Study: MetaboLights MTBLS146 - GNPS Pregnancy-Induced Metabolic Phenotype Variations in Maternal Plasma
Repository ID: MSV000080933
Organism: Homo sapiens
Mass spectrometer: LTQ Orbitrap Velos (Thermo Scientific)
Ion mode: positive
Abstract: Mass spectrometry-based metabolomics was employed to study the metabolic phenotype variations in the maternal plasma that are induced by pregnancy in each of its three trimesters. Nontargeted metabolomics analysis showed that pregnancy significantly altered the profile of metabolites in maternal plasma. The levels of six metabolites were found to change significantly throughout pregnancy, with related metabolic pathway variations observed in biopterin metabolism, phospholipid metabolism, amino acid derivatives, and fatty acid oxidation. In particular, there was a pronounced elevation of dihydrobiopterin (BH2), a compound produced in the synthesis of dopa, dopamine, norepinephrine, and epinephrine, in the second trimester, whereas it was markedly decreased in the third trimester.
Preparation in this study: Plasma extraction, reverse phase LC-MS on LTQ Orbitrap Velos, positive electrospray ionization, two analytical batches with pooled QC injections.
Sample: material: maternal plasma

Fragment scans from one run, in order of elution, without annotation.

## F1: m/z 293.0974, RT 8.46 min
Ion m/z      Int.
132.173      1.000
247.135      0.566
249.077      0.035
275.219      0.034

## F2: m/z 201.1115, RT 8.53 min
Ion m/z      Int.
183.070      1.000
129.054      0.934
111.062      0.259
155.022      0.243
171.047      0.094
147.062      0.080
169.047      0.053
101.097      0.044
173.042      0.029
156.990      0.028

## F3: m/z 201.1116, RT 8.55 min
Ion m/z      Int.
183.061      1.000
129.069      0.900
154.996      0.295
111.051      0.280
170.990      0.088
147.023      0.071
168.998      0.057
101.109      0.036
173.178      0.033
157.009      0.032

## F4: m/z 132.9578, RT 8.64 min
Ion m/z      Int.
88.993       1.000
101.015      0.731
87.046       0.200
86.072       0.188
105.050      0.159
115.115      0.075
88.006       0.069
90.035       0.055
119.067      0.025
91.039       0.024

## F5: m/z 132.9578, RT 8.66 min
Ion m/z      Int.
88.962       1.000
101.040      0.620
87.119       0.224
86.098       0.177
105.113      0.162
115.060      0.114
88.072       0.091
90.119       0.053
97.132       0.031

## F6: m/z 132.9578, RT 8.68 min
Ion m/z      Int.
88.996       1.000
101.017      0.683
87.059       0.202
105.093      0.157
88.040       0.114
115.116      0.054
97.066       0.036
90.068       0.034

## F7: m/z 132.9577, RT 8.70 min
Ion m/z      Int.
88.926       1.000
101.004      0.745
105.038      0.154
88.044       0.101
115.142      0.076
90.041       0.068
97.036       0.055
91.063       0.031

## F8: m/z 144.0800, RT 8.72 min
Ion m/z      Int.
98.126       1.000
127.061      0.877
126.068      0.608
117.152      0.552
84.106       0.540
116.146      0.334
99.097       0.226
115.081      0.137
100.946      0.119
111.042      0.116

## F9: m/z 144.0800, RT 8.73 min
Ion m/z      Int.
127.098      1.000
112.124      0.597
126.044      0.372
98.127       0.348
116.145      0.216
101.116      0.155
128.086      0.078
118.133      0.070
102.104      0.052
88.092       0.032

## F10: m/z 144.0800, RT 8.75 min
Ion m/z      Int.
127.081      1.000
101.088      0.101
111.038      0.086
108.957      0.060
128.096      0.047
113.126      0.045
87.993       0.041
119.059      0.024

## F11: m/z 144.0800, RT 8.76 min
Ion m/z      Int.
127.065      1.000
112.116      0.369
117.145      0.316
116.100      0.209
126.140      0.129
85.062       0.071
101.074      0.054
112.929      0.036
118.043      0.030
128.077      0.022

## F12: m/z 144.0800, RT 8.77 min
Ion m/z      Int.
127.055      1.000
117.148      0.175
99.105       0.151
84.061       0.109
116.109      0.101
101.023      0.049
115.031      0.033

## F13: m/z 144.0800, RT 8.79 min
Ion m/z      Int.
127.055      1.000
99.090       0.551
117.153      0.321
112.138      0.285
101.087      0.122
111.089      0.101
116.154      0.087
126.169      0.086
118.158      0.051
86.066       0.028

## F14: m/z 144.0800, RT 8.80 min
Ion m/z      Int.
127.085      1.000
117.142      0.421
112.143      0.186
99.094       0.152
116.155      0.146
84.070       0.097
85.079       0.069
88.121       0.051
101.116      0.049
118.100      0.037

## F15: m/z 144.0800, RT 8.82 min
Ion m/z      Int.
127.097      1.000
117.148      0.311
98.120       0.248
116.098      0.170
126.135      0.122
115.078      0.041
85.098       0.034
102.087      0.025
60.092       0.023

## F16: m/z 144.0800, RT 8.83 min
Ion m/z      Int.
127.032      1.000
112.136      0.322
98.084       0.245
126.118      0.160
84.088       0.087
127.916      0.038
101.031      0.038
74.091       0.035
85.061       0.032
111.100      0.030

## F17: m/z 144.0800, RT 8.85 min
Ion m/z      Int.
127.061      1.000
112.130      0.211
117.145      0.198
101.104      0.032
102.119      0.031
118.143      0.021

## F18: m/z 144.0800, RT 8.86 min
Ion m/z      Int.
127.076      1.000
117.121      0.177
126.140      0.077
101.005      0.030
86.095       0.030
85.034       0.029
113.021      0.022

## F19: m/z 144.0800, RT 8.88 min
Ion m/z      Int.
127.087      1.000
99.092       0.370
112.085      0.269
126.098      0.197
84.053       0.159
98.108       0.155
117.133      0.092
116.123      0.050
115.136      0.040
102.053      0.030

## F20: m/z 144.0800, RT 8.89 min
Ion m/z      Int.
127.072      1.000
112.111      0.358
99.076       0.299
98.117       0.178
85.120       0.066
115.064      0.039

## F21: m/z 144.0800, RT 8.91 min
Ion m/z      Int.
127.046      1.000
99.078       0.321
112.116      0.281
126.127      0.184
101.078      0.056
111.139      0.053
127.920      0.029
84.987       0.024

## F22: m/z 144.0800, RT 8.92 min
Ion m/z      Int.
127.022      1.000
99.127       0.419
126.064      0.132
116.158      0.099
117.154      0.087
111.118      0.056
85.082       0.042
88.085       0.035
102.052      0.026

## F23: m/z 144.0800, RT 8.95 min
Ion m/z      Int.
127.049      1.000
99.054       0.306
98.137       0.214
126.081      0.193
116.104      0.108
117.027      0.077
111.135      0.047
85.100       0.042
101.019      0.034
102.092      0.025

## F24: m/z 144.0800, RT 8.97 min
Ion m/z      Int.
127.088      1.000
112.149      0.380
99.027       0.311
126.086      0.150
101.015      0.050
85.061       0.039

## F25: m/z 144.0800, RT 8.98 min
Ion m/z      Int.
127.095      1.000
112.083      0.454
99.079       0.305
98.106       0.260
84.097       0.102
126.078      0.102
116.152      0.091
102.040      0.057
85.014       0.055
117.116      0.053

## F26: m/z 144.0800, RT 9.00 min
Ion m/z      Int.
127.065      1.000
99.014       0.304
98.098       0.168
125.980      0.116
84.099       0.102
116.096      0.073
101.049      0.049
85.019       0.042
114.982      0.034
117.081      0.033

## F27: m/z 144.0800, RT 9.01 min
Ion m/z      Int.
127.054      1.000
112.089      0.362
99.081       0.318
98.117       0.256
84.076       0.135
126.156      0.125
116.057      0.117
101.037      0.057
102.058      0.055
114.998      0.055

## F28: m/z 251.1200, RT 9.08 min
Ion m/z      Int.
222.985      1.000
218.958      0.221
233.171      0.167
204.917      0.079
207.104      0.068
191.083      0.058
208.980      0.032
236.991      0.027
195.202      0.025
206.244      0.023

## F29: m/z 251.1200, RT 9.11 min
Ion m/z      Int.
222.989      1.000
218.966      0.209
233.085      0.114
204.940      0.071
190.957      0.055
206.987      0.049
209.103      0.032
237.090      0.032
193.040      0.024
206.139      0.022

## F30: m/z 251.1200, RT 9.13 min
Ion m/z      Int.
223.013      1.000
219.005      0.234
233.237      0.153
205.004      0.106
191.048      0.059
207.123      0.046
209.140      0.041
236.877      0.036
215.243      0.023
